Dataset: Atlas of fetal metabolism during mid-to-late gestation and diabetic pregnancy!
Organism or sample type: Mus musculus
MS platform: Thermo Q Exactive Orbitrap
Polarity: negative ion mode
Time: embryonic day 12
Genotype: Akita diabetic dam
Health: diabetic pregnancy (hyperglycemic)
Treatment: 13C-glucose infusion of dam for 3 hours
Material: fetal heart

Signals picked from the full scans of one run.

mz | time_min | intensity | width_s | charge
747.5163 | 1.39 | 4.6e5 | 28 | 1
697.2901 | 1.43 | 1.5e7 | 19 | 1
885.5486 | 1.43 | 2.3e6 | 17 | 1
883.5325 | 1.43 | 9.4e5 | 14 | 1
77.4779 | 1.43 | 6.7e5 | 19 | -
834.5285 | 1.43 | 5.4e5 | 20 | -
762.5067 | 1.43 | 4.5e5 | 16 | -
681.2951 | 1.43 | 3.9e5 | 28 | -
722.5113 | 1.43 | 3.8e5 | 25 | 1
311.1422 | 1.43 | 3.7e5 | 14 | -
766.5369 | 1.43 | 3.2e5 | 33 | -
409.3107 | 1.43 | 3.2e5 | 25 | -
678.2957 | 1.43 | 3.1e5 | 14 | -
485.2815 | 1.48 | 2.4e8 | 22 | 1
547.2818 | 1.48 | 5.6e7 | 25 | 1
339.1992 | 1.48 | 1.5e7 | 25 | 1
653.3004 | 1.48 | 2.3e6 | 22 | 1
311.2950 | 1.48 | 1.4e6 | 27 | -
842.5538 | 1.48 | 1.2e6 | 30 | 1
336.3265 | 1.48 | 1.2e6 | 30 | 1
818.5543 | 1.48 | 1.0e6 | 36 | 1
483.2751 | 1.48 | 1.0e6 | 19 | -
820.5695 | 1.48 | 8.8e5 | 41 | 1
792.5383 | 1.48 | 7.6e5 | 33 | 1
283.3902 | 1.48 | 7.5e5 | 25 | -
470.2560 | 1.48 | 7.0e5 | 22 | 1
844.5673 | 1.48 | 6.0e5 | 28 | -
121.3212 | 1.48 | 5.5e5 | 22 | -
866.5528 | 1.48 | 5.2e5 | 30 | 1
337.2052 | 1.48 | 4.6e5 | 25 | -
265.2624 | 1.48 | 3.6e5 | 16 | -
846.5843 | 1.48 | 3.5e5 | 39 | -
816.5372 | 1.48 | 3.2e5 | 25 | -
381.2310 | 1.48 | 3.0e5 | 28 | -
283.2638 | 1.52 | 3.3e8 | 27 | 1
265.1476 | 1.52 | 1.6e8 | 19 | 1
325.1837 | 1.52 | 3.0e7 | 22 | 1
311.1682 | 1.52 | 2.8e7 | 22 | 1
281.2484 | 1.52 | 1.6e7 | 22 | 1
297.1525 | 1.52 | 1.1e7 | 19 | 1
